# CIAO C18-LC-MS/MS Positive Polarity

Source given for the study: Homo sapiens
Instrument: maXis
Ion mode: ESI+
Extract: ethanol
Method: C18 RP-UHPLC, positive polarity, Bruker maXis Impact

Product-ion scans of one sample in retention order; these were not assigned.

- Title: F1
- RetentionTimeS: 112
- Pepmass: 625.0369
#mass	abundance
623.0314	181
622.0289	999
558.0178	36
540.0063	116
477.9906	45
475.9943	26
455.9887	23
393.9713	29

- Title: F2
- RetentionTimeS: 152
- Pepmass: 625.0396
#mass	abundance
623.0317	187
622.0288	999
558.0172	36
540.0064	115
477.9901	45
475.9931	26
455.9873	22
393.9712	26

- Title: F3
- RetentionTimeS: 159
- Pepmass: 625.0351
#mass	abundance
623.0320	189
622.0288	999
558.0165	42
540.0063	125
477.9893	46
475.9942	27
455.9874	24
393.9713	27

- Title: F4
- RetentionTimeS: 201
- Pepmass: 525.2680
#mass	abundance
525.2656	999
523.2371	96
394.1885	162
393.1905	729
375.1749	235
357.1692	136
311.1463	54
309.1667	43
309.1261	76
295.1570	113
295.1126	99
293.1350	48
283.1130	96
281.1403	45
281.1003	60
279.1219	46
271.1177	59
269.1395	47
267.1207	211
253.1436	74
253.1111	46
223.0944	64
213.1273	45
209.0801	81
197.0839	59
195.1077	47
193.0841	43
179.1075	44
171.0329	43
170.0846	56

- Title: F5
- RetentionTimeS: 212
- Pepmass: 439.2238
#mass	abundance
439.2243	218
437.2357	298
437.1418	22
318.1588	29
317.1585	203
316.1547	999
302.1383	34
300.1255	21
299.1383	39
298.1431	146
297.1112	48
281.1134	20
269.1316	31
268.1257	47
267.1228	38
253.1364	29
251.1312	37
244.1326	37
243.1269	293
242.1179	147
237.1126	38
223.0933	29
211.0997	23
209.0797	33
207.0409	21
205.0855	21
194.1207	20
193.0910	23
181.0840	22
180.1070	26
179.1030	29
138.0916	83
125.0744	33
124.0774	75
106.0674	21

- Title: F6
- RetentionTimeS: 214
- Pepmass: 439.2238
#mass	abundance
439.2198	230
437.2321	134
337.1480	56
317.1613	148
316.1548	999
312.1182	47
302.1393	87
298.1391	58
285.1352	49
278.1526	77
267.1216	182
265.1083	53
253.1438	159
253.1087	56
251.1296	127
244.1325	93
243.1269	105
242.1172	109
209.0792	54
198.0538	57
195.1006	79
193.0835	57
166.0900	107
165.0912	52
162.0526	51
140.0613	52
138.0937	187
124.0734	175
123.0440	71

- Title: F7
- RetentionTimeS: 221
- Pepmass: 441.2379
#mass	abundance
441.2386	30
318.1610	37
317.1594	170
316.1555	999
299.1265	24
298.1456	33
285.1490	26
267.1180	30
244.1314	70
243.1261	266
209.0839	22
126.0927	39

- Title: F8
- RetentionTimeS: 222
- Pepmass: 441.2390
#mass	abundance
441.2364	35
318.1627	29
317.1573	193
316.1542	999
298.1419	24
285.1420	53
267.1229	22
253.1417	21
244.1328	50
243.1254	188
242.1171	32
237.1108	20
223.0991	26
126.0928	43

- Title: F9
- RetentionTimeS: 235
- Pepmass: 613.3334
#mass	abundance
610.2984	68
592.3892	95
369.1437	90
363.1207	73
357.1480	57
353.0980	49
351.1336	71
347.1606	116
345.1113	62
342.1556	66
341.1533	127
339.1414	87
337.1281	50
329.1467	312
310.1868	63
309.1805	167
308.1691	142
307.1643	388
295.1616	70
295.1166	105
291.1697	272
289.1538	268
281.1389	58
267.1188	51
251.1241	62
209.0784	118
182.0812	609
170.0831	120
169.0847	52
165.0787	82
164.0712	999
152.0705	175
138.0908	244
137.0573	63
136.0723	49
123.0447	102

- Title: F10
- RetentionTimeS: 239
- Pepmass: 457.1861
#mass	abundance
455.2239	40
335.1316	202
334.1295	999
333.1079	227
332.0987	919
330.1203	69
318.0914	40
314.0882	231
298.1169	32
297.1271	41
290.1425	53
288.1262	38
286.0948	37
274.1101	48
271.0813	58
270.1059	78
269.1326	52
267.1205	55
264.1210	36
260.1357	44
258.1228	78
257.1231	33
246.1033	36
237.1110	44
232.0964	43
228.0797	86
225.1068	34
209.0794	124
179.0375	37
165.0752	64
164.0707	427
137.0962	44
136.0761	191
133.0664	44
126.0916	37
125.0213	32

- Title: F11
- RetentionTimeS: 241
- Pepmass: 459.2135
#mass	abundance
336.1367	22
335.1318	206
334.1292	999
333.1087	37
332.0989	151
316.1212	23
314.0867	60
290.1409	52
288.1234	54
271.0876	21
256.0992	22
232.0955	21
164.0709	68

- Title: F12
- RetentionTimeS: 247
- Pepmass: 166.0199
#mass	abundance
166.0196	999
154.0783	162
153.0695	177
148.0087	58
141.0719	52
139.0064	51
138.0236	206
138.0022	43
137.0184	674
134.0487	507
133.0417	65
123.0806	167
121.0987	44
119.0843	56
115.0565	42
109.0317	43
108.0472	83
106.0317	46
86.0082	45
84.9595	80
81.0320	60
80.0505	70

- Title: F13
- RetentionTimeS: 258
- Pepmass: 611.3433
#mass	abundance
611.3433	999
609.3293	116
591.3171	26
565.3035	16
488.2664	33
487.2643	172
486.2610	544
485.2534	20
484.2401	34
472.2716	41
471.2686	220
470.2657	734
469.2548	37
468.2469	35
467.2353	16
466.2324	38
347.1879	19
346.1851	174
345.1810	701
344.1727	202
343.1660	162
341.1559	17
319.1655	16
303.1714	18
180.1021	25
166.0878	68

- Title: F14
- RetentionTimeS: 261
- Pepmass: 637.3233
#mass	abundance
637.3226	446
513.2426	43
512.2390	146
470.2611	62
469.2570	206
468.2498	24
346.1808	29
345.1767	209
344.1736	999
343.1662	402

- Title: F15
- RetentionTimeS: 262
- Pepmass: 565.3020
#mass	abundance
565.3020	462
563.2806	103
471.2671	61
470.2650	207
443.2355	81
442.2343	477
441.2236	86
440.2187	275
398.2388	27
397.2329	107
395.2194	63
346.1778	52
345.1808	390
344.1713	54
343.1668	47
333.0615	63
325.1605	30
323.1465	38
311.0823	49
303.1644	35
295.1521	26
274.1594	45
273.1551	207
272.1519	999
271.1449	847
267.1251	36
255.1216	33
211.0954	36
209.0777	41
197.0786	52
181.0840	31
180.1029	86
166.0869	47
148.0755	30
137.0583	30
123.0408	42

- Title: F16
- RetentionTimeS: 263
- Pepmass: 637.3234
#mass	abundance
637.3234	332
513.2435	37
512.2397	113
470.2609	59
469.2578	161
468.2498	23
346.1793	26
345.1769	217
344.1736	999
343.1664	380

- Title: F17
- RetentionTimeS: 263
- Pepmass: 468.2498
#mass	abundance
468.2496	105
346.1794	32
345.1767	238
344.1738	999
343.1667	170
285.1607	54
271.1448	52

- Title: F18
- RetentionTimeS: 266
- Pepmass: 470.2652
#mass	abundance
470.2651	398
468.2503	46
347.1859	25
346.1842	204
345.1810	999
344.1737	722
343.1665	107
327.1709	21
286.1651	26
285.1602	103
272.1515	32
271.1453	49
180.1024	69
178.0878	31
166.0867	155
152.0714	24
126.0921	55
83.0861	26

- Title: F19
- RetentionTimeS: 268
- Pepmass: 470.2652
#mass	abundance
470.2650	613
347.1869	28
346.1846	230
345.1816	999
344.1743	94
303.1719	21
285.1609	44
272.1516	24
180.1024	43
166.0870	83
126.0919	50

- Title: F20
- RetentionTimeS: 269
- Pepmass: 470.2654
#mass	abundance
470.2653	468
347.1878	30
346.1850	228
345.1817	999
344.1741	76
303.1711	24
285.1609	52
272.1522	30
194.0819	26
180.1024	47
166.0870	95
126.0923	49
83.0863	24

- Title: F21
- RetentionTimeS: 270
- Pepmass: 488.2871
#mass	abundance
488.2859	152
486.3000	29
486.2633	29
474.3534	54
472.2433	27
367.1631	37
361.1778	48
360.1649	49
359.1599	35
347.1405	26
346.1492	97
345.1454	329
333.1472	31
327.1400	25
325.1648	30
303.1681	35
287.1446	24
285.1266	26
267.1215	30
255.1218	32
211.0951	24
209.0777	93
197.1103	122
197.0809	34
196.1089	999
184.1079	50
181.1035	29
181.0835	44
180.1025	114
179.0989	29
178.0975	253
168.1030	54
166.0877	26
126.0908	27
123.0420	53
110.0721	83

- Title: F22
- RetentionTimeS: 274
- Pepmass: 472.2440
#mass	abundance
470.2657	65
348.1647	34
347.1616	142
346.1832	27
346.1489	23
345.1813	120
345.1450	65
344.1691	20
304.1743	30
303.1708	127
281.1393	25
267.1212	22
209.0795	24
195.1195	21
194.1181	120
181.1050	117
180.1024	999
171.1170	29
168.1030	100
168.0669	70
166.0880	34
124.0764	52

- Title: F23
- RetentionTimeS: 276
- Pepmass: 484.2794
#mass	abundance
484.2816	615
426.2384	34
361.1762	97
360.2007	257
360.1606	31
359.1979	999
358.1892	92
345.1456	97
343.1685	29
303.1687	36
302.1569	23
301.1563	81
299.1747	61
297.1454	41
287.1650	21
286.1665	37
269.1591	26
267.1208	24
251.1447	21
229.1225	41
227.1414	23
223.0956	24
192.1055	29
191.1042	25
189.0914	21
187.1117	20
185.0984	28
181.1040	47
180.1025	201
178.0892	28
166.0837	22
161.0961	32
126.0918	60
123.0425	28

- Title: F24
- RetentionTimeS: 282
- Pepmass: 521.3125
#mass	abundance
521.3123	406
519.2955	29
399.2469	26
398.2418	130
397.2339	235
396.2284	504
274.1612	67
273.1585	420
272.1520	999
271.1451	450
213.1398	29
180.1019	27

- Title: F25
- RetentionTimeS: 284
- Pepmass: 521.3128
#mass	abundance
521.3119	501
519.2772	81
518.2774	126
399.2491	39
398.2429	204
397.2330	227
396.3303	37
396.2282	627
279.1221	26
274.1617	66
273.1582	559
272.1530	999
271.1449	381
267.1231	21
255.1195	28
253.1423	24
253.1026	21
213.1408	25
209.0795	20
202.0907	20
199.1252	23
180.1045	57
166.0879	44
139.0078	22
124.0778	23
123.0416	37

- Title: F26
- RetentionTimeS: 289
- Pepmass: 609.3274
#mass	abundance
609.3319	30
485.2466	28
484.2441	93
482.2307	63
361.1762	22
359.1651	20
319.1573	36
318.1532	202
317.1504	999
316.1383	33
315.1348	129
304.1757	55
303.1710	262
302.1592	48
301.1558	166
287.1393	63
181.1051	59
180.1024	361
124.0778	22

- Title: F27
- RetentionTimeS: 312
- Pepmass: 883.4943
#mass	abundance
883.4946	997
881.4803	614
880.4702	82
879.4594	27
760.4230	76
759.4199	195
758.4114	200
757.4083	42
756.3950	47
686.3907	31
642.4036	39
635.3361	49
634.3306	139
633.3278	276
632.3223	36
631.3134	37
594.3356	35
593.3268	155
592.3214	403
591.3174	999
590.3065	90
589.3044	238
588.2865	21
561.3029	24
508.2475	22
469.2535	27
468.2496	106
467.2373	90
466.2346	318
465.2249	50
464.2195	42
344.1708	24
343.1664	124
303.1720	20
180.1044	25

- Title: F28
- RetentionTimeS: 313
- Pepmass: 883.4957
#mass	abundance
883.4952	999
881.4796	583
880.4660	85
879.4590	30
761.4274	30
760.4255	70
759.4169	164
758.4113	156
757.4017	45
756.3965	40
686.3921	32
642.4018	42
635.3344	47
634.3324	186
633.3296	428
632.3166	63
631.3115	57
594.3346	47
593.3317	144
592.3205	189
591.3175	619
590.3044	42
589.3028	114
581.3318	19
561.3088	46
509.2495	22
508.2420	41
469.2542	48
468.2477	148
467.2383	70
466.2352	236
465.2242	40
464.2182	24
344.1695	25
343.1656	139
180.1007	22

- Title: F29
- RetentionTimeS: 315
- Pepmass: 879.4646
#mass	abundance
879.4658	898
877.4426	91
760.4182	83
759.4175	198
758.4124	260
757.3981	227
756.3953	246
755.3888	75
754.3836	52
686.3880	69
642.4051	53
635.3330	77
634.3312	440
633.3276	999
632.3151	366
631.3118	592
594.3367	54
593.3320	279
592.3203	224
591.3172	740
590.3061	180
589.3021	389
587.2868	57
581.3282	42
579.3218	46
561.3038	77
508.2416	192
468.2466	196
467.2372	180
466.2341	420
465.2248	131
464.2203	123
343.1653	122
303.1739	55
180.1017	57
123.0448	44

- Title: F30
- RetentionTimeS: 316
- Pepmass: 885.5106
#mass	abundance
885.5122	999
883.4954	701
882.4863	216
881.4807	78
762.4339	31
761.4328	114
760.4280	256
759.4197	127
758.4119	101
757.4013	29
686.3926	28
642.4024	21
635.3372	49
634.3332	137
633.3289	157
594.3380	71
593.3326	200
592.3216	71
591.3195	178
590.3027	17
589.3002	36
581.3328	31
579.3148	18
561.3116	20
508.2471	24
470.2515	18
469.2539	68
468.2507	311
467.2426	53
466.2337	133
465.2259	22
456.2502	46
344.1697	69
343.1660	229
303.1712	17
180.1029	55

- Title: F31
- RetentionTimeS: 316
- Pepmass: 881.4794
#mass	abundance
881.4803	999
879.4664	460
761.4302	88
760.4280	350
759.4165	225
758.4123	198
757.4033	85
756.3962	141
686.3884	44
635.3357	65
634.3343	203
633.3256	407
632.3152	196
631.3143	347
594.3359	109
593.3326	309
592.3185	135
591.3177	350
590.3049	73
589.3032	157
587.2851	49
581.3406	57
561.3027	45
508.2426	87
469.2527	74
468.2484	386
467.2404	156
466.2326	257
465.2269	66
464.2206	59
456.2488	71
454.2305	39
344.1752	58
343.1656	219
209.0795	38
180.1020	71

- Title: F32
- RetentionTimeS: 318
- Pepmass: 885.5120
#mass	abundance
885.5107	999
883.4946	896
882.4852	258
881.4797	66
762.4388	34
761.4340	154
760.4272	334
759.4190	153
758.4105	135
757.3997	53
635.3389	41
634.3324	133
633.3296	135
632.3134	28
594.3386	95
593.3333	270
592.3185	94
591.3182	210
590.2979	25
589.3041	39
581.3300	28
579.3200	25
561.3099	32
508.2488	30
507.2295	26
470.2545	23
469.2529	121
468.2505	310
467.2393	90
466.2343	211
457.2584	33
456.2484	44
344.1703	46
343.1664	243
303.1678	35
180.1017	93

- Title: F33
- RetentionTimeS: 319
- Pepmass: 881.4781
#mass	abundance
881.4788	999
879.4648	720
761.4294	56
760.4266	227
759.4148	344
758.4106	388
757.4029	173
756.3934	170
635.3389	104
634.3369	318
633.3286	536
632.3166	254
631.3133	436
593.3350	207
592.3187	283
591.3166	704
590.3108	70
589.3024	137
587.2859	110
579.3224	76
509.2462	60
508.2466	165
507.2402	70
469.2517	101
468.2492	302
467.2424	363
466.2350	673
465.2273	70
464.2179	118
455.2386	74
344.1658	87
343.1663	318
303.1675	90
301.1528	63
180.1021	106
123.0427	63

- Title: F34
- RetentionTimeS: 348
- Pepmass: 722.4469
#mass	abundance
722.4462	30
719.4212	55
719.3740	51
600.2866	31
599.2849	59
541.2836	31
470.2636	60
432.2708	36
431.2729	301
430.2727	999
428.2540	59
403.2036	29
387.1994	29
329.1593	36
313.1618	30
306.1883	166
305.1874	683
304.1729	48
303.1718	218
293.1853	96
287.1772	60
267.1234	36
237.1109	64
225.0730	31
223.0959	52
197.0787	56
195.0995	30
181.1057	60
181.0839	40
180.1024	798
168.1018	72
166.0876	41
137.0600	44
126.0910	31
123.0425	94
97.0640	32

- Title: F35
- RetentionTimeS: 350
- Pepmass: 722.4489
#mass	abundance
719.4192	58
599.2886	67
595.3511	47
431.2739	270
430.2714	999
428.2563	60
415.1947	50
403.1894	44
385.1811	42
323.1501	53
306.1881	113
305.1868	723
304.1743	54
303.1712	258
293.1833	107
288.1609	52
287.1763	90
279.1203	41
271.1128	60
255.1194	51
253.1057	44
223.0967	48
211.0972	77
209.0787	57
197.0802	58
195.0986	50
181.1071	102
181.0856	89
180.1026	842
168.1053	119
166.0877	85
157.0173	41
137.0581	62
123.0421	91
115.0770	39
97.0657	81

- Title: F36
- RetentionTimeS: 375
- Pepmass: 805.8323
#mass	abundance
778.3320	84
777.3197	350
776.3162	999
754.3329	74
750.3298	109
749.3277	283
748.3183	459
723.3079	51
722.3082	124
718.3017	42
717.2969	141
716.2959	294
664.2929	42
663.2877	217
662.2834	292
593.2136	34
592.2043	45
550.1342	72
540.1459	38
522.1345	39
507.1732	47
506.1696	96
477.1313	47
447.2372	34
437.1923	46
388.0918	42
384.0937	92
383.0888	127
370.0890	89
369.0864	298
347.1052	67
325.1650	44
195.1008	55
163.1128	41
137.0582	44
123.0436	39

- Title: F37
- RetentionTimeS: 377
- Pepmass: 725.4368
#mass	abundance
723.3770	56
602.3633	89
601.3513	437
600.3535	999
582.3386	100
485.2706	83
484.2709	425
437.1938	119
369.1965	64
295.1556	70
291.1676	97
283.1720	148
282.1506	106
277.1434	61
267.1246	69
265.1581	210
248.1528	56
247.1499	230
241.1633	79
224.1522	103
223.1492	508
221.1329	55
213.1649	84
197.1334	280
197.0795	101
195.1000	82
181.0833	133
166.0881	302
157.0987	75
139.0757	61
139.0084	59
137.0566	65
123.0807	97
123.0417	137
101.0603	61
97.0661	112

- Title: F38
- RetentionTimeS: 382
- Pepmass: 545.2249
#mass	abundance
545.2224	999
477.1999	109
329.1559	116
313.1628	101
295.1496	98
295.1144	84
293.1361	87
283.1144	113
283.0904	72
281.1348	82
279.1174	74
267.1205	79
255.1245	131
253.1425	98
253.1072	81
249.1107	141
223.0954	80
209.0789	214
207.1042	74
197.0788	191
195.1023	111
193.0851	117
181.0842	161
169.0895	86
167.1076	84
165.0884	133
165.0521	85
149.0552	73
137.0979	145
137.0589	100
123.0811	207
123.0427	215
115.0770	70
113.0638	74
111.0814	88
97.0653	166

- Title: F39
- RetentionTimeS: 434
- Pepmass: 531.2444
#mass	abundance
531.2457	999
529.2282	733
462.2102	34
461.2046	120
329.1552	53
325.1636	29
269.1401	27
267.1719	27
267.1203	59
257.1904	51
255.1216	56
253.1435	28
253.1044	32
251.1230	29
239.1788	74
237.1120	42
211.0949	52
209.0797	66
197.0791	52
195.0991	38
193.0836	28
181.0835	53
169.0896	27
159.1190	41
149.0984	27
139.0751	54
138.0654	34
137.0951	36
137.0577	58
123.0803	72
123.0419	45
121.0667	34
113.0611	38
109.0640	29
97.0675	33
95.0865	46

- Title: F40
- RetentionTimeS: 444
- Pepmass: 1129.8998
#mass	abundance
699.5714	24
361.3017	35
360.2980	270
359.2954	999
342.2875	43
341.2844	150
323.2739	51
263.2023	20
245.2268	24
209.1546	25
195.1388	36
191.1801	20
177.1636	26
169.1226	27
149.1330	23
